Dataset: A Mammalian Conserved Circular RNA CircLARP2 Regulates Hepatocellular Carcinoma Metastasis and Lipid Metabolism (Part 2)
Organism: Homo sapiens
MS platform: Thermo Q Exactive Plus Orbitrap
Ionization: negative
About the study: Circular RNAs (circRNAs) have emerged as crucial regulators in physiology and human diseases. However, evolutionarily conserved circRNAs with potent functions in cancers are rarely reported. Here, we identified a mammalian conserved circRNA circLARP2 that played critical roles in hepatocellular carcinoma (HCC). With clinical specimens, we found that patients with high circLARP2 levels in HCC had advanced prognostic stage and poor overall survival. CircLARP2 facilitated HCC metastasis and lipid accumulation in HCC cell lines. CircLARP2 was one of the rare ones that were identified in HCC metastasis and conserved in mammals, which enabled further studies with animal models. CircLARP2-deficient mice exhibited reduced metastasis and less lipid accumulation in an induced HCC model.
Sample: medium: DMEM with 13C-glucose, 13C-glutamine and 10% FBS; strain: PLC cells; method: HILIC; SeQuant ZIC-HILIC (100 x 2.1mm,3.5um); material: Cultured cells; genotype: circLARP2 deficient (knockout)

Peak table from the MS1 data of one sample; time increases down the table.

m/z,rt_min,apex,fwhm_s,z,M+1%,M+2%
129.976,12.48,8.3e5,6,-,-,-
118.030,12.49,3.9e5,27,-,-,-
745.503,12.57,2.2e5,10,1,52,-
751.523,12.63,2.1e5,11,1,44,-
771.518,12.63,1.9e5,8,1,54,-
129.975,12.67,2.5e5,2,-,-,-
900.592,12.70,4.6e5,17,-,-,-
895.575,12.70,4.0e5,18,-,-,-
892.564,12.70,4.0e5,16,-,-,-
956.539,12.70,2.8e5,14,-,-,-
116.921,12.71,9.5e5,28,-,-,-
896.578,12.71,5.7e5,18,-,-,-
118.030,12.71,3.8e5,6,-,-,-
121.029,12.71,3.3e5,3,-,-,-
117.919,12.71,2.8e5,21,-,-,-
128.950,12.71,2.3e5,31,-,-,-
894.571,12.74,4.9e5,17,-,-,-
899.588,12.74,3.0e5,16,-,-,-
121.029,12.76,3.3e5,7,-,-,-
954.532,12.77,7.3e5,21,-,-,-
898.585,12.78,5.9e5,21,-,-,-
925.507,12.78,2.4e5,19,-,-,-
902.599,12.78,2.0e5,14,-,-,-
953.529,12.79,1.6e5,18,-,-,-
897.582,12.81,4.1e5,18,-,-,-
955.535,12.81,3.7e5,23,-,-,-
893.568,12.81,3.3e5,17,-,-,-
602.931,12.81,1.8e5,27,-,-,-
872.569,12.81,1.0e6,19,-,-,-
868.556,12.81,1.0e6,19,1,70,-
116.921,12.81,9.3e5,39,-,-,-
928.517,12.81,2.7e5,19,1,58,-
938.550,12.81,1.8e5,19,-,-,-
866.549,12.83,5.9e5,19,-,-,-
131.944,12.83,5.6e5,7,-,-,-
874.576,12.83,4.9e5,19,-,-,-
873.573,12.83,4.0e5,19,-,-,-
865.545,12.83,3.7e5,19,-,-,-
118.030,12.83,3.7e5,5,-,-,-
534.943,12.83,1.7e5,24,-,-,-
248.973,12.83,1.5e5,6,-,-,-
858.522,12.84,7.9e5,19,-,-,-
867.552,12.84,6.4e5,19,-,-,-
951.522,12.84,3.9e5,22,1,60,-
934.536,12.84,1.6e5,4,-,-,-
940.560,12.88,1.8e5,30,-,-,-
117.919,12.89,2.7e5,2,-,-,-
118.030,12.95,4.3e5,11,-,-,-
121.029,12.99,3.5e5,7,-,-,-
105.046,12.99,1.6e5,71,-,-,-
132.868,13.03,5.7e5,4,-,-,-
121.029,13.04,3.9e5,13,1,11,-
839.545,13.04,1.7e5,3,1,64,-
836.529,13.05,6.8e5,16,-,-,-
132.868,13.05,5.9e5,2,-,-,-
835.527,13.05,2.0e5,12,-,-,-
842.551,13.05,1.6e5,4,-,-,-
444.891,13.05,1.5e5,3,-,-,-
118.030,13.05,3.8e5,12,-,-,-
131.944,13.06,5.9e5,18,-,-,-
132.868,13.10,5.9e5,4,-,-,-
848.571,13.10,2.6e5,15,-,-,-
850.577,13.10,1.7e5,12,1,41,-
837.534,13.11,2.9e5,15,-,-,-
838.536,13.11,2.5e5,14,-,-,-
845.559,13.11,2.1e5,13,-,-,-
843.555,13.11,1.5e5,14,-,-,-
847.570,13.15,1.8e5,15,-,-,-
846.563,13.16,3.3e5,16,-,-,-
833.519,13.16,3.1e5,19,-,-,-
844.557,13.16,2.7e5,16,-,-,-
818.535,13.16,1.6e5,11,-,-,-
132.868,13.17,5.1e5,6,-,-,-
775.539,13.18,3.2e5,17,-,-,-
834.524,13.18,2.2e5,17,-,-,-
785.573,13.18,1.7e5,14,1,73,-
776.543,13.19,4.3e5,18,1,50,51
874.544,13.19,3.6e5,17,-,-,-
787.581,13.19,1.9e5,13,-,-,-
791.594,13.19,1.7e5,13,1,58,81
811.533,13.21,2.0e5,16,-,-,-
782.564,13.21,1.7e5,10,-,-,-
779.554,13.22,7.2e5,18,1,44,46
789.587,13.22,1.9e5,18,-,-,-
783.567,13.22,1.8e5,13,-,-,-
810.531,13.23,3.3e5,14,-,-,-
773.533,13.23,8.7e5,18,1,45,-
747.518,13.24,1.8e5,18,1,45,-
882.571,13.24,1.6e5,18,-,-,-
118.030,13.25,3.3e5,6,-,-,-
753.538,13.26,1.5e5,19,-,-,-
884.579,13.26,1.5e5,18,-,-,-
132.868,13.28,4.6e5,9,-,-,-
871.534,13.33,3.0e5,18,-,-,-
875.548,13.33,1.8e5,16,-,-,-
229.020,13.41,2.1e5,33,-,-,-
116.921,13.41,8.9e5,2,-,-,-
850.544,13.42,1.9e5,9,-,-,-
255.233,13.45,5.7e5,39,-,-,-
859.535,13.45,6.1e5,25,-,-,-
131.944,13.45,5.9e5,13,-,-,-
391.288,13.45,4.5e5,9,-,-,-
760.513,13.45,3.9e5,11,1,48,-
786.530,13.45,3.7e5,7,1,45,37
789.539,13.45,2.6e5,3,1,49,51
812.546,13.45,2.1e5,5,-,-,-
914.577,13.45,2.0e5,20,-,-,-
284.267,13.45,1.6e5,24,-,-,-
130.955,13.45,1.6e5,25,-,-,-
820.550,13.46,6.5e5,6,1,53,20
763.524,13.46,2.9e5,13,-,-,-
823.560,13.46,2.4e5,6,-,-,-
911.566,13.46,2.2e5,19,-,-,-
916.584,13.46,1.9e5,9,1,53,-
191.883,13.49,1.7e5,29,-,-,-
764.526,13.49,1.5e5,6,-,-,-
131.944,13.49,6.0e5,2,-,-,-
794.534,13.52,1.0e6,8,1,48,18
797.543,13.52,3.2e5,8,1,42,-
906.621,13.56,4.8e5,12,-,-,-
223.798,13.56,2.6e5,2,-,-,-
203.941,13.56,2.1e5,8,-,-,-
170.910,13.56,9.4e5,19,-,-,-
158.893,13.56,8.6e5,20,-,-,-
131.944,13.56,8.0e5,10,-,-,-
172.908,13.56,5.8e5,16,-,-,-
117.919,13.56,3.8e5,19,-,-,-
156.981,13.56,3.1e5,14,-,-,-
158.986,13.56,2.5e5,44,-,-,-
141.019,13.56,2.0e5,2,-,-,-
206.898,13.56,1.8e5,9,-,-,-
192.882,13.56,1.7e5,23,-,-,-
775.565,13.58,1.6e5,3,-,-,-
164.895,13.58,9.5e5,20,-,-,-
182.057,13.58,6.1e5,17,-,-,-
110.976,13.58,3.8e5,15,-,-,-
128.950,13.58,3.4e5,12,-,-,-
123.902,13.58,3.0e5,36,-,-,-
139.007,13.58,2.7e5,18,-,-,-
169.017,13.58,1.6e5,9,-,-,-
129.019,13.58,1.6e5,14,-,-,-
132.923,13.58,1.5e5,18,-,-,-
117.928,13.59,3.3e5,16,-,-,-
201.941,13.59,3.0e5,9,-,-,-
208.899,13.59,2.8e5,12,-,-,-
293.179,13.59,1.9e5,7,-,-,-
113.926,13.59,1.9e5,18,-,-,-
339.200,13.59,1.6e5,7,-,-,-
161.894,13.59,9.7e5,17,-,-,-
905.618,13.59,6.3e5,12,-,-,-
200.940,13.60,1.7e5,9,-,-,-
239.096,13.61,8.0e5,10,1,11,-
179.038,13.61,7.6e5,15,-,-,-
283.264,13.61,7.2e5,69,-,-,-
178.911,13.61,6.7e5,16,-,-,-
265.148,13.61,6.5e5,9,-,-,-
175.909,13.61,6.3e5,16,-,-,-
965.578,13.61,6.0e5,13,-,-,-
204.940,13.61,4.8e5,8,-,-,-
183.049,13.61,4.7e5,14,-,-,-
102.938,13.61,3.8e5,15,-,-,-
763.572,13.61,3.8e5,8,-,-,-
202.940,13.61,3.1e5,9,-,-,-
198.942,13.61,2.7e5,9,-,-,-
325.184,13.61,2.1e5,7,-,-,-
311.169,13.61,2.0e5,7,-,-,-
146.898,13.61,1.8e5,7,-,-,-
159.975,13.61,7.2e5,15,-,-,-
100.926,13.61,4.6e5,9,-,-,-
249.041,13.61,3.5e5,13,-,-,-
309.174,13.61,2.8e5,10,-,-,-
213.044,13.61,2.7e5,8,-,-,-
206.942,13.61,2.3e5,7,-,-,-
854.598,13.61,1.6e5,4,-,-,-
135.971,13.61,1.5e5,8,-,-,-
114.934,13.61,1.5e5,8,-,-,-
873.590,13.62,5.5e5,8,-,-,-
872.587,13.62,5.4e5,8,-,-,-
835.535,13.62,4.0e5,8,-,-,-
845.568,13.62,2.9e5,6,-,-,-
934.921,13.62,2.7e5,8,-,-,-
730.958,13.62,2.7e5,4,-,-,-
211.028,13.62,2.2e5,9,-,-,-
934.555,13.62,1.8e5,7,-,-,-
756.548,13.62,1.7e5,7,-,-,-
876.560,13.62,1.6e5,9,-,-,-
770.537,13.62,1.6e5,5,-,-,-
843.561,13.62,1.5e5,8,-,-,-
205.899,13.62,1.5e5,17,-,-,-
966.581,13.63,6.4e5,11,-,-,-
967.585,13.63,6.2e5,9,-,-,-
968.588,13.63,6.2e5,12,1,68,71
963.571,13.63,5.7e5,10,1,91,-
871.583,13.63,3.8e5,8,-,-,-
877.604,13.63,3.8e5,8,-,-,-
880.615,13.63,3.8e5,7,1,41,49
738.906,13.63,3.6e5,6,-,-,-
962.568,13.63,3.6e5,10,-,-,-
866.933,13.63,3.3e5,7,-,-,-
847.574,13.63,3.2e5,9,-,-,-
762.569,13.63,3.1e5,9,-,-,-
194.883,13.63,2.6e5,28,-,-,-
113.981,13.63,1.7e5,10,-,-,-
907.625,13.63,1.6e5,10,-,-,-
744.519,13.63,1.5e5,10,-,-,-
754.542,13.63,1.5e5,7,-,-,-
281.248,13.63,2.4e5,16,-,-,-
972.602,13.63,2.1e5,9,1,47,-
148.061,13.64,6.8e5,27,-,-,-
129.976,13.64,5.2e5,12,-,-,-
874.594,13.64,7.4e5,9,1,82,-
878.608,13.64,5.9e5,8,1,45,-
848.578,13.64,5.8e5,7,-,-,-
838.544,13.64,5.8e5,8,1,58,37
850.584,13.64,5.6e5,7,1,52,-
846.571,13.64,4.5e5,8,-,-,-
798.945,13.64,3.9e5,8,-,-,-
761.565,13.64,3.2e5,11,-,-,-
760.562,13.64,2.9e5,8,-,-,-
869.577,13.64,2.8e5,8,-,-,-
759.558,13.64,2.7e5,7,-,-,-
764.575,13.64,2.7e5,9,-,-,-
750.528,13.64,2.3e5,8,-,-,-
758.555,13.64,2.1e5,8,-,-,-
853.596,13.64,1.8e5,6,-,-,-
333.938,13.65,2.5e5,9,-,-,-
874.881,13.65,1.8e5,4,-,-,-
757.552,13.65,1.6e5,5,-,-,-
330.981,13.65,1.6e5,7,-,-,-
401.925,13.65,1.6e5,8,-,-,-
161.045,13.66,3.1e5,13,-,-,-
876.600,13.66,7.9e5,10,-,-,-
602.931,13.66,5.8e5,7,1,13,-
867.571,13.66,5.3e5,9,1,70,-
534.944,13.66,4.9e5,7,-,-,-
670.919,13.66,4.8e5,8,1,17,-
961.565,13.66,3.7e5,12,-,-,-
852.591,13.66,3.3e5,8,-,-,-
765.579,13.66,3.1e5,7,-,-,-
844.564,13.66,3.0e5,7,-,-,-
466.956,13.66,2.9e5,7,-,-,-
929.538,13.66,2.1e5,7,-,-,-
755.545,13.66,1.8e5,7,-,-,-
884.628,13.66,1.6e5,6,-,-,-
842.559,13.66,1.5e5,8,-,-,-
942.580,13.66,1.5e5,2,-,-,-
724.873,13.67,8.9e5,6,-,-,-
510.881,13.67,3.5e5,7,-,-,-
932.549,13.67,3.5e5,8,1,61,-
578.869,13.67,3.4e5,7,-,-,-
250.965,13.67,2.7e5,7,-,-,-
386.940,13.67,2.0e5,7,-,-,-
109.052,13.68,4.1e5,2,-,-,-
849.582,13.68,3.2e5,8,-,-,-
398.968,13.68,3.2e5,5,-,-,-
806.894,13.68,2.7e5,7,-,-,-
753.538,13.68,2.6e5,7,-,-,-
860.848,13.68,2.2e5,6,-,-,-
747.518,13.68,1.9e5,9,-,-,-
159.030,13.68,1.9e5,13,-,-,-
767.585,13.68,1.8e5,8,1,69,-
766.582,13.68,1.8e5,8,-,-,-
376.903,13.68,1.5e5,7,-,-,-
318.952,13.69,3.0e5,6,-,-,-
265.951,13.69,2.2e5,8,-,-,-
646.856,13.69,2.0e5,7,-,-,-
288.953,13.69,1.7e5,6,-,-,-
536.884,13.70,9.1e5,5,-,-,-
792.861,13.70,4.3e5,6,1,21,-
374.906,13.70,4.2e5,7,-,-,-
740.847,13.70,3.1e5,4,-,-,-
240.929,13.70,2.9e5,8,-,-,-
198.931,13.70,2.7e5,12,-,-,-
158.912,13.70,1.6e5,5,-,-,-
808.835,13.70,2.1e5,4,-,-,-
672.859,13.71,5.2e5,4,-,-,-
201.994,13.71,4.1e5,3,-,-,-
339.948,13.71,3.1e5,3,-,-,-
126.031,13.71,2.4e5,8,-,-,-
362.948,13.71,2.0e5,4,-,-,-
330.885,13.71,1.7e5,6,-,-,-
522.914,13.71,1.7e5,7,-,-,-
402.894,13.71,1.6e5,8,-,-,-
169.877,13.71,1.5e5,4,-,-,-
468.897,13.71,8.3e5,4,-,-,-
306.919,13.71,8.0e5,7,-,-,-
238.932,13.71,7.7e5,7,-,-,-
604.872,13.71,7.4e5,4,-,-,-
317.951,13.71,7.0e5,8,-,-,-
249.964,13.71,6.9e5,9,-,-,-
332.922,13.71,6.5e5,4,1,8,-
400.909,13.71,6.4e5,4,-,-,-
171.947,13.71,5.4e5,3,-,-,-
231.931,13.71,5.2e5,4,-,-,-
264.934,13.71,4.0e5,4,-,-,-
442.894,13.71,3.7e5,7,-,-,-
134.047,13.71,2.8e5,5,-,-,-
203.973,13.71,2.2e5,3,-,-,-
218.952,13.71,1.7e5,3,-,-,-
104.954,13.71,1.7e5,10,-,-,-
176.843,13.71,1.5e5,4,-,-,-
308.916,13.72,2.4e5,8,-,-,-
170.944,13.72,1.9e5,7,-,-,-
334.906,13.72,1.7e5,7,-,-,-
102.957,13.72,4.4e5,10,-,-,-
566.903,13.73,5.1e5,2,-,-,-
180.923,13.73,4.0e5,3,-,-,-
187.942,13.73,4.0e5,4,-,-,-
182.921,13.73,2.3e5,3,-,-,-
702.878,13.73,1.7e5,1,-,-,-
167.877,13.73,1.7e5,3,-,-,-
157.012,13.73,1.6e5,2,-,-,-
430.928,13.74,7.8e5,2,1,18,15
498.916,13.74,5.2e5,2,1,23,-
600.854,13.74,4.4e5,1,-,-,-
634.891,13.74,3.0e5,1,-,-,-
668.841,13.74,2.7e5,1,-,-,-
351.904,13.74,1.8e5,3,-,-,-
352.912,13.74,1.7e5,2,-,-,-
736.829,13.74,1.5e5,1,-,-,-
532.866,13.74,6.7e5,2,-,-,-
466.873,13.74,3.8e5,2,-,-,-
534.861,13.74,2.9e5,2,-,-,-
386.862,13.74,2.9e5,2,-,-,-
318.875,13.74,2.5e5,2,-,-,-
184.890,13.74,2.0e5,8,-,-,-
602.849,13.74,1.8e5,2,-,-,-
284.925,13.74,1.7e5,2,-,-,-
544.909,13.74,1.6e5,1,-,-,-
388.858,13.74,1.6e5,2,-,-,-
262.912,13.74,1.0e6,2,-,-,-
227.966,13.74,8.6e5,2,1,23,-
510.871,13.74,7.6e5,2,1,30,60
408.934,13.74,6.2e5,2,1,26,-
578.859,13.74,5.0e5,2,1,33,51
412.865,13.74,3.2e5,2,-,-,-
148.950,13.74,3.1e5,3,-,-,-
476.921,13.74,3.1e5,2,1,35,-
282.899,13.74,2.4e5,2,-,-,-
187.889,13.74,2.4e5,10,-,-,-
216.937,13.74,2.1e5,2,-,-,-
332.896,13.74,2.1e5,3,-,-,-
320.871,13.74,1.9e5,2,-,-,-
344.877,13.74,1.8e5,2,-,-,-
682.793,13.74,1.7e5,1,-,-,-
648.843,13.74,1.5e5,1,-,-,-
544.822,13.75,9.1e5,2,-,-,-
374.897,13.75,9.1e5,2,1,15,63
155.979,13.75,4.7e5,3,-,-,-
612.809,13.75,4.2e5,2,-,-,-
614.805,13.75,3.8e5,2,-,-,-
660.799,13.75,3.2e5,2,-,-,-
680.796,13.75,2.8e5,1,-,-,-
694.748,13.75,2.6e5,1,-,-,-
175.968,13.75,2.3e5,3,-,-,-
692.752,13.75,2.2e5,1,-,-,-
556.865,13.75,2.2e5,2,-,-,-
576.836,13.75,2.2e5,1,-,-,-
258.980,13.75,1.8e5,1,-,-,-
378.890,13.75,1.8e5,2,-,-,-
464.851,13.75,1.8e5,2,-,-,-
189.930,13.75,1.7e5,2,-,-,-
170.921,13.75,1.6e5,3,-,-,-
148.939,13.76,9.9e5,3,-,-,-
143.924,13.76,9.5e5,2,-,-,-
173.030,13.76,9.3e5,2,-,-,-
330.872,13.76,8.7e5,2,-,-,-
262.919,13.76,6.8e5,2,-,-,-
344.851,13.76,5.8e5,3,-,-,-
546.817,13.76,5.5e5,2,-,-,-
310.902,13.76,5.3e5,2,-,-,-
244.909,13.76,5.2e5,2,-,-,-
150.916,13.76,5.2e5,3,-,-,-
196.922,13.76,4.1e5,3,-,-,-
592.812,13.76,4.1e5,3,-,-,-
190.888,13.76,4.0e5,9,-,-,-
309.905,13.76,3.9e5,2,-,-,-
492.899,13.76,3.9e5,1,-,-,-
150.934,13.76,3.9e5,3,-,-,-
145.919,13.76,3.8e5,2,-,-,-
462.855,13.76,3.6e5,2,-,-,-
354.911,13.76,3.5e5,2,-,-,-
408.847,13.76,3.4e5,2,-,-,-
610.785,13.76,3.3e5,2,-,-,-
182.900,13.76,3.3e5,2,-,-,-
397.888,13.76,3.2e5,1,-,-,-
356.907,13.76,3.2e5,2,-,-,-
216.914,13.76,3.2e5,2,-,-,-
261.914,13.76,2.9e5,2,-,-,-
138.890,13.76,2.9e5,3,-,-,-
508.848,13.76,2.8e5,1,-,-,-
410.842,13.76,2.7e5,2,-,-,-
624.764,13.76,2.6e5,2,-,-,-
480.826,13.76,2.6e5,2,-,-,-
640.830,13.76,2.6e5,2,-,-,-
214.911,13.76,2.5e5,2,-,-,-
264.915,13.76,2.4e5,2,-,-,-
626.760,13.76,2.4e5,2,-,-,-
246.904,13.76,2.4e5,2,-,-,-
560.886,13.76,2.3e5,1,-,-,-
